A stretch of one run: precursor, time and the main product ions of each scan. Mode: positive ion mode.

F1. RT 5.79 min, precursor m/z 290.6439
180.959	999
184.075	819
125.001	597
192.958	597
240.099	592
162.949	502
112.993	407
98.987	398
133.969	388
97.975	379
105.000	365
251.130	360
161.037	355
246.055	346
180.097	341
169.018	331
148.044	322
117.072	312
189.876	312
202.046	308
165.037	303
169.094	303
210.864	303
223.010	298
235.914	298
242.930	294
107.087	289
181.026	289
147.121	284
210.974	279
246.850	275
283.909	275
281.049	270
104.108	260
230.913	260
251.909	260

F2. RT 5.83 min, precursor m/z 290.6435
184.075	999
112.995	717
240.098	454
192.958	298
162.946	279
125.002	271
252.108	241
185.083	228
104.108	212
208.010	210
181.037	208
117.074	205
166.062	189
180.958	189
193.054	179
208.050	179
136.933	171
198.971	144
139.042	140
222.021	138
284.943	136
93.076	130
139.931	130
267.941	130
105.073	129
80.046	125
181.030	123
223.025	123
259.897	123
158.038	121
161.910	121
213.049	121
222.918	121

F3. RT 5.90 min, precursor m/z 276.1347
131.002	999
149.016	623
235.100	615
156.038	554
177.010	300
133.102	259
112.992	257
183.921	224
186.956	203
253.106	203
132.007	201
137.104	196
109.023	193
118.033	193
147.033	193
95.091	191
136.124	191
231.940	186
206.929	175
174.078	173
120.092	168
254.170	168
93.959	165
124.992	165
191.020	165
233.044	165
176.010	160
203.912	160
239.960	160
267.101	160
170.959	158
196.905	158
227.020	158
119.085	155
134.943	155
186.923	155

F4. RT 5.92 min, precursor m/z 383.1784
302.147	999
228.056	476
156.037	370
221.119	327
293.055	283
219.047	276
275.045	274
191.041	270
237.064	251
209.014	223
131.003	217
367.191	204
138.026	176
279.033	172
294.048	168
183.042	166
264.143	166
98.976	164
166.082	157
182.071	157
184.053	157
120.038	155
97.027	153
338.923	145
217.040	138
335.969	134
369.202	134
285.165	130
168.034	128
170.993	128
279.884	128
302.268	128
303.154	128
338.150	128
352.024	128
121.104	125

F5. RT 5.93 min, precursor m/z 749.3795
749.372	999
383.674	88
383.171	82
587.328	75
240.013	66
536.335	61
600.111	59
210.116	53
384.775	53
127.044	52
302.140	49
124.083	48
579.493	46
580.183	44
204.182	43
581.790	42
677.652	40
535.077	39
554.727	39
606.970	39
747.446	39
563.829	38
580.835	38
588.307	38
589.279	37
540.828	36
571.301	36
745.489	36
705.144	36
562.743	34
248.999	33
431.221	33
665.275	33
746.369	33
129.053	30
164.876	30

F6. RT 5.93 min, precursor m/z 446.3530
236.152	999
237.153	358
135.006	316
331.867	249
211.038	210
265.146	203
372.837	200
313.208	197
285.241	191
391.995	191
320.046	188
262.080	176
247.112	173
311.134	170
312.877	170
362.811	170
200.127	164
392.839	164
131.075	161
395.367	161
319.225	158
391.168	158
364.849	155
162.108	152
321.033	152
242.139	146
418.017	146
97.028	143
162.935	143
287.249	143
385.341	140
271.051	134
333.133	134
337.232	134
342.169	134
344.914	134

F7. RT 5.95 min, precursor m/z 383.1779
302.147	999
383.172	477
228.057	451
156.038	334
221.118	321
237.068	310
131.005	305
147.030	291
293.056	262
182.036	223
191.041	212
367.198	195
158.996	193
353.074	162
313.215	154
173.011	152
243.975	143
140.987	141
146.065	141
184.104	134
177.044	130
265.075	126
98.981	124
341.073	124
131.087	121
184.039	121
200.056	121
337.938	121
201.006	119
212.111	119
138.030	117
277.010	117
307.895	117
233.034	111
269.124	111
295.049	111

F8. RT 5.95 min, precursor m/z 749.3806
749.370	999
254.021	173
383.165	144
586.716	137
553.116	120
627.359	120
487.388	115
487.296	113
503.239	113
459.214	110
648.763	110
305.824	108
288.086	106
305.163	106
571.225	103
603.161	101
608.800	101
443.004	98
620.583	98
623.397	98
664.762	98
93.916	94
566.824	94
667.808	89
490.671	86
114.970	84
552.283	84
561.676	84
739.767	84
747.451	84
654.677	82
617.780	79
543.349	77
747.745	77
222.092	74
730.222	74

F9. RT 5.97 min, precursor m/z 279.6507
184.074	999
125.000	379
240.100	278
104.109	224
181.027	216
100.994	155
162.946	155
171.040	147
222.921	135
133.070	130
176.055	128
259.966	128
149.027	126
168.026	126
190.939	126
236.113	126
110.987	124
183.915	124
109.105	120
155.078	120
220.931	120
105.111	118
240.028	118
243.003	118
254.996	118
195.942	116
252.140	112
196.961	110
119.084	108
165.902	106
207.052	106
215.102	106
166.066	104
236.977	102
112.989	100
154.945	100

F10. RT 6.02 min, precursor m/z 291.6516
184.072	999
240.101	420
166.061	315
181.030	312
104.111	299
125.001	249
162.949	244
171.040	238
180.954	213
239.945	191
220.914	187
112.989	180
222.017	180
263.105	174
192.957	172
105.072	163
152.958	158
211.110	154
156.980	152
193.053	150
253.106	150
219.131	143
199.146	141
235.102	139
91.052	136
149.037	134
283.118	134
116.959	130
212.933	130
226.013	130
208.070	128
97.995	125
201.043	123
209.929	123
131.003	119
230.937	119

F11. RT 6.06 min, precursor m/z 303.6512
240.100	999
184.076	972
212.241	733
181.033	521
154.942	415
180.960	376
162.951	372
166.060	313
263.921	294
192.049	286
162.042	282
256.957	278
184.902	270
197.973	270
260.093	259
187.040	255
290.910	255
105.074	251
91.056	243
132.121	243
189.068	243
95.085	239
104.107	235
248.033	231
92.059	227
213.240	223
264.916	223
126.035	219
166.909	219
192.955	219
194.969	219
240.028	219
112.994	215
300.144	215
139.012	212
231.064	212

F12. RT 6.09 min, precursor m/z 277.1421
156.038	999
131.003	621
112.991	252
147.034	235
149.014	221
97.031	210
212.947	201
109.027	147
99.988	137
98.974	136
135.084	130
195.913	123
118.029	116
107.090	113
137.099	110
233.034	110
217.040	105
239.092	100
230.958	98
96.013	97
122.107	97
117.026	95
191.025	93
208.073	93
251.045	93
247.128	90
105.022	86
167.024	86
158.084	84
195.020	84
205.104	83
131.086	82
185.021	82
196.110	82
205.044	82
219.025	82

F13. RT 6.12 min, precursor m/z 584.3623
525.283	999
526.288	330
481.259	112
527.288	112
104.111	103
562.376	89
425.265	85
563.377	62
367.197	60
368.210	59
482.269	48
551.290	46
507.150	46
505.207	44
304.155	41
171.121	39
140.119	38
159.124	38
385.289	37
324.907	37
105.115	36
544.368	36
427.284	33
528.297	33
181.028	32
333.170	32
292.072	31
339.283	31
426.269	31
277.143	30
438.139	30

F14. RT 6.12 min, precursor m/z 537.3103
537.305	999
104.108	108
178.110	65
448.196	49
110.011	46
381.037	39
259.073	38
402.914	37
235.915	36
443.114	36
230.925	35
363.168	35
395.004	35
148.030	35
279.125	35
132.103	34
322.948	34
350.883	33
396.057	33
422.837	33
429.165	33
490.103	33
466.201	32
479.042	31
529.811	31
95.046	31
175.006	31
267.218	31
367.195	31
427.321	31
243.199	30
461.264	30
493.298	30
451.164	29
268.218	29
331.255	28

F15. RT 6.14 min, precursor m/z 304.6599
184.074	999
240.099	803
125.002	579
136.932	313
181.028	303
112.994	292
162.947	280
154.943	244
166.065	205
212.238	198
195.974	173
192.961	171
210.969	160
228.982	149
180.958	144
158.038	118
95.088	114
241.104	110
239.099	100
149.131	92
296.075	91
206.069	90
275.119	90
131.000	89
167.049	88
251.092	88
296.153	83
149.033	82
192.888	81
291.125	81
130.039	80
240.033	80
193.967	78
204.114	77
133.102	75
257.117	75

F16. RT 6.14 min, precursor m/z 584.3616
525.284	999
184.078	239
395.692	201
526.288	179
279.228	161
199.137	148
296.127	144
385.166	141
368.195	137
527.326	137
580.994	137
529.293	133
104.110	130
202.094	128
387.293	128
437.202	128
514.294	122
403.826	119
139.017	115
425.276	115
553.285	115
348.234	113
395.182	113
440.859	113
464.201	110
304.150	108
369.203	108
366.151	106
392.697	106
239.190	104
564.364	102
473.197	99
546.011	99
343.190	97
481.245	97
482.279	97

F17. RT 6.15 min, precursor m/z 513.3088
513.302	999
173.079	94
185.037	94
296.113	93
383.878	88
135.010	83
376.235	82
184.080	80
132.105	76
296.065	75
249.176	74
147.120	72
427.083	71
359.932	69
360.850	67
175.151	66
158.908	65
299.107	63
378.198	63
231.206	62
375.969	61
510.890	60
381.806	58
171.045	57
352.253	57
95.087	56
189.166	56
446.930	56
450.864	56
187.108	54
203.052	53
436.520	52
284.124	50
117.073	49
275.043	49
312.846	49

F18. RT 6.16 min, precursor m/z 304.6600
240.101	999
184.075	985
125.001	382
181.027	369
112.992	227
104.110	224
180.960	197
158.040	192
166.065	175
210.968	173
162.948	140
198.968	136
224.105	124
264.057	122
241.104	119
226.017	113
266.109	112
212.242	109
137.007	106
95.087	105
139.034	105
167.068	101
222.022	95
91.053	93
210.087	80
172.046	79
222.089	79
135.119	78
154.942	78
151.070	77
255.000	77
242.111	76
131.004	73
186.079	72
215.102	72
184.174	71

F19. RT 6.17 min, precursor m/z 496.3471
184.074	999
360.880	194
280.123	178
237.227	175
306.852	168
390.759	165
423.847	163
328.897	160
242.058	157
275.162	157
430.127	147
173.131	145
463.296	145
223.063	142
246.900	134
353.123	134
185.085	132
104.105	126
447.670	119
126.004	116
142.060	114
457.970	114
364.876	111
369.911	111
125.005	108
239.246	108
386.980	106
314.273	103
284.110	95
352.846	95
365.169	95
391.278	95
158.963	93
313.268	93
347.361	93
292.875	88

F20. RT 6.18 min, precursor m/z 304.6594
184.075	999
125.003	700
240.101	562
181.028	424
268.906	365
193.055	335
238.919	253
131.002	237
236.104	237
246.047	237
204.054	227
166.062	223
224.898	223
233.116	223
167.040	220
172.043	220
283.906	220
104.107	217
279.963	217
118.919	210
272.997	210
159.048	207
173.016	207
213.022	207
149.036	200
221.986	200
283.125	200
131.084	197
210.087	197
263.086	197
151.013	194
162.945	194
180.958	194
192.951	194
258.910	194
102.927	191

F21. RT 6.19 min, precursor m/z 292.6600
184.074	999
125.000	429
136.931	403
175.151	313
185.077	302
196.969	291
130.027	268
165.037	268
104.109	253
235.065	253
139.035	246
166.130	242
184.947	242
210.965	242
269.928	239
98.990	231
268.906	227
231.075	224
254.109	224
97.977	220
219.116	220
251.916	220
244.019	216
118.919	212
127.042	212
258.884	209
166.063	205
251.098	205
269.095	205
119.084	201
173.933	201
180.923	198
195.061	198
126.006	190
128.092	190
236.982	190

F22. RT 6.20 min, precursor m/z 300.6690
104.107	999
132.104	674
234.133	463
160.069	276
240.104	269
184.070	258
218.920	165
262.928	154
156.076	151
230.934	151
231.025	151
262.118	151
256.005	147
237.076	145
93.074	142
105.005	142
187.045	142
147.019	138
162.948	138
226.875	138
231.103	138
258.907	138
137.048	136
149.080	133
172.090	133
177.039	133
186.920	133
216.859	133
180.998	129
181.025	129
192.959	129
203.040	127
105.066	124
135.118	124
215.058	124
233.968	124

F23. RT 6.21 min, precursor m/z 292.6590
184.074	999
240.103	872
125.001	342
115.958	290
98.992	257
162.946	244
251.092	231
97.993	215
181.026	211
100.994	205
156.009	205
249.059	205
134.892	202
181.052	199
197.917	199
209.943	199
189.054	195
261.915	195
149.017	192
154.946	192
180.959	192
191.150	192
268.136	192
112.994	185
209.093	185
271.070	185
271.136	182
210.965	176
258.874	172
128.988	166
136.009	166
168.062	166
243.081	166
134.944	163
185.909	163
149.036	160

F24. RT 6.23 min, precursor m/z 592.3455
533.264	999
104.109	528
534.265	401
146.983	313
507.245	178
409.270	123
105.112	104
388.289	98
387.293	96
165.096	69
508.245	69
226.950	68
197.048	66
459.018	66
536.330	66
455.367	65
535.269	64
175.145	62
107.087	61
160.122	61
208.002	60
367.195	60
494.531	60
549.233	59
567.095	59
199.154	58
121.089	57
489.215	57
537.317	57
511.753	56
313.271	52
521.101	52
164.994	51
415.202	51
389.292	50
505.170	50

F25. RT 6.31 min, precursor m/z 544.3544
457.294	999
146.983	725
485.264	519
184.075	414
441.301	345
339.292	282
135.119	210
340.294	196
487.274	168
205.204	158
437.822	156
109.106	145
298.109	145
459.291	145
430.767	143
185.083	135
265.312	135
351.991	135
367.424	135
432.239	133
363.296	130
170.978	124
432.897	124
396.025	120
201.164	118
449.175	118
151.153	116
125.100	114
483.171	111
260.022	105
373.168	105
409.065	105
442.300	105
452.814	105
258.116	99
425.882	97

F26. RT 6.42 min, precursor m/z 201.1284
122.952	999
140.960	744
158.974	402
176.983	329
160.972	319
156.976	302
141.963	248
172.924	241
150.977	225
132.905	221
131.978	211
168.928	211
154.957	191
156.071	188
142.953	181
174.974	181
112.961	174
152.998	171
173.110	171
177.983	164
178.980	164
187.119	164
168.970	161
152.956	158
116.931	144
120.955	137
114.951	131
130.968	131
143.997	124
131.906	121
145.907	107
138.965	77
184.117	67
151.067	60
114.091	54

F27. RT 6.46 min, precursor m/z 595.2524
389.298	999
207.999	993
595.246	778
184.073	456
535.285	400
264.968	387
183.001	342
146.980	280
282.976	270
536.239	260
105.115	231
105.076	221
547.225	205
377.030	202
181.119	199
204.944	195
216.002	189
314.224	189
229.099	185
528.720	185
451.130	182
536.298	182
579.254	179
587.869	179
235.111	176
362.292	176
490.715	172
424.835	169
357.011	166
361.016	166
208.024	163
273.211	163
578.378	163
593.416	163
300.993	160
509.263	160

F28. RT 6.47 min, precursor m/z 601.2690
507.205	999
343.028	974
439.506	924
422.852	836
499.176	774
396.052	762
599.239	737
220.086	712
432.806	712
498.237	712
451.828	662
319.210	600
387.089	600
426.289	574
323.259	562
337.112	562
355.239	562
483.175	562
338.172	537
467.082	537
488.839	537
325.029	524
198.971	512
249.160	512
404.918	512
266.152	487
316.847	487
362.902	487
410.148	487
205.027	474
386.890	474
447.873	474
177.005	437
437.131	437
503.106	437
577.048	437

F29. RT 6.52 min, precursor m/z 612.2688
507.218	999
525.230	625
508.222	436
371.230	270
389.289	162
488.892	144
527.207	137
460.324	129
470.779	124
515.800	124
433.067	120
481.073	120
435.231	117
519.254	117
298.003	115
390.224	113
458.805	109
493.192	109
551.264	106
510.943	102
528.080	102
530.342	102
546.364	102
295.162	100
498.247	100
509.217	100
509.833	100
554.329	97
210.963	95
372.238	95
514.779	95
355.082	93
526.251	93
528.263	93
482.113	91
246.081	89

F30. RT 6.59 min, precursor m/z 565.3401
565.334	999
97.073	168
381.849	144
226.950	133
234.931	131
322.926	131
483.223	129
385.275	125
563.380	125
380.947	118
428.807	118
476.309	116
509.316	116
324.896	114
431.093	114
473.222	109
420.894	107
435.854	103
457.161	101
151.008	98
438.846	98
562.381	98
94.073	92
239.972	92
366.143	90
488.812	90
447.797	87
275.043	83
334.872	83
285.171	81
431.201	79
171.113	77
319.847	77
461.216	77
477.287	77
177.121	74

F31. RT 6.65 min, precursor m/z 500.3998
236.152	999
500.393	581
482.386	252
237.154	157
238.155	147
459.244	140
162.113	99
302.043	79
339.293	79
105.058	75
460.260	75
256.004	73
454.841	72
418.058	71
316.904	68
218.143	67
379.197	66
144.101	63
198.994	63
491.827	61
164.927	58
409.468	58
401.142	57
483.389	57
376.884	55
349.304	53
393.285	53
484.389	53
207.070	51
341.297	51
437.227	51
234.870	50
370.869	50
410.366	50
317.098	49
354.846	49

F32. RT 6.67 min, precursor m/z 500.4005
236.149	999
459.253	379
482.382	302
339.280	270
158.961	216
421.834	216
395.304	207
226.896	204
144.100	191
146.109	191
344.382	188
367.241	188
120.972	185
460.262	181
380.279	175
429.178	175
176.991	172
300.882	169
388.853	162
342.858	153
104.112	150
219.013	150
341.246	150
349.129	150
384.849	150
478.166	150
195.008	146
146.001	143
302.901	143
250.897	140
338.916	140
404.845	140
496.224	140
238.166	137
442.318	137
483.395	137

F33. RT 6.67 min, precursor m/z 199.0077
140.958	999
174.976	847
158.973	709
138.952	685
156.967	633
122.950	585
176.980	461
130.969	457
178.921	328
97.973	319
130.016	319
140.114	319
114.919	300
160.970	290
115.049	285
121.091	281
117.932	266
120.955	238
150.964	238
139.954	209
194.916	195
175.971	185
194.991	185
157.964	181
162.909	181
178.973	166
129.980	162
168.964	157
128.949	138
114.862	86
139.035	86
148.982	52

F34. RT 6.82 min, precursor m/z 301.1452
184.074	999
104.109	536
136.932	526
112.992	519
192.956	360
124.999	343
162.948	313
118.920	306
228.979	300
240.025	246
154.944	230
214.930	226
258.049	223
116.981	216
122.017	210
191.046	200
275.162	193
230.920	190
243.162	190
172.112	186
242.895	186
160.995	183
181.103	183
237.881	183
256.004	183
191.005	176
210.968	176
262.925	176
139.028	173
174.901	173
130.030	170
180.965	170
200.908	170
105.111	166
211.975	166
257.139	166

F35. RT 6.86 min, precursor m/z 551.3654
184.074	999
461.262	272
510.993	249
115.961	229
467.796	190
384.459	172
433.477	167
195.064	159
531.286	146
426.223	141
352.839	134
166.940	128
443.261	128
207.995	126
341.305	126
346.194	126
421.205	126
442.490	126
193.081	123
123.116	121
474.024	121
452.759	118
549.290	118
367.327	116
407.899	116
208.079	113
341.831	113
509.132	113
119.955	110
394.853	108
462.273	108
184.039	105
210.007	105
213.153	105
258.897	103
455.176	100

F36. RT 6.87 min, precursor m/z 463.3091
127.038	999
294.314	866
378.206	680
123.107	539
408.884	539
333.879	530
342.829	530
370.892	522
401.150	522
107.964	513
369.150	513
338.103	495
274.941	477
365.142	477
314.848	469
381.410	469
337.167	451
461.306	442
118.077	433
418.819	433
403.293	415
445.278	415
123.092	407
300.923	407
179.039	398
156.078	389
198.915	389
327.120	389
366.867	371
379.177	371
405.098	371
407.240	371
234.898	353
397.182	353
425.172	353
216.892	345

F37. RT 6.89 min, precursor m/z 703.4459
363.216	999
364.219	222
544.139	166
158.969	164
546.872	164
298.168	156
407.851	156
389.294	151
579.753	139
166.090	134
385.127	127
417.029	122
344.866	120
608.797	115
477.184	110
404.202	107
624.736	105
365.265	103
557.008	100
324.197	95
553.121	95
418.832	90
465.239	85
659.228	81
670.085	81
334.953	73
559.920	66
363.798	64
366.117	42

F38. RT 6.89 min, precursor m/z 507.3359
111.048	999
425.341	708
254.920	685
431.247	662
346.202	650
237.191	639
305.164	639
283.109	615
505.318	615
251.089	592
251.127	592
444.762	557
421.222	534
347.870	500
425.189	488
205.084	464
411.799	464
396.861	430
472.310	430
415.000	372
449.231	360
370.881	337
373.153	337
388.846	337
388.893	337
423.795	337
304.900	313
310.885	313
240.914	290
237.010	279
298.983	267
382.655	267
363.221	255
463.815	221
377.093	209

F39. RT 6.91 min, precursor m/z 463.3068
463.305	999
312.327	824
294.319	798
392.290	221
448.324	187
313.367	181
419.887	181
397.825	169
155.110	166
231.061	166
334.840	166
198.972	161
294.267	161
301.151	161
111.040	158
352.877	158
393.870	152
295.323	149
288.127	146
397.198	146
344.848	141
375.209	141
329.855	138
415.847	135
207.099	132
461.272	132
256.909	129
330.216	123
98.982	121
192.891	118
311.914	118
460.837	118
155.011	112
188.005	112
424.885	109
313.195	106

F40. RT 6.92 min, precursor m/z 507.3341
507.329	999
184.074	506
104.107	476
371.398	258
289.097	202
352.335	202
349.862	199
380.773	195
353.838	192
352.865	175
302.891	172
399.152	172
485.554	172
373.852	169
319.805	165
342.892	159
293.179	155
370.871	155
185.045	152
325.248	152
372.158	152
295.114	149
301.013	149
367.330	149
209.082	142
449.239	142
489.764	142
295.319	139
414.752	136
402.906	129
422.796	129
494.793	129
107.966	126
328.887	126
446.257	126
401.792	122

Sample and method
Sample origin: Acropora yongei
Mass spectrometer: maXis
Sample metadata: extract: 70% methanol; method: C18 UPLC, positive ESI, maXis Q-TOF; material: coral tissue extract
Dataset: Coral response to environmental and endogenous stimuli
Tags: coral, bleaching, growth, ontogeny
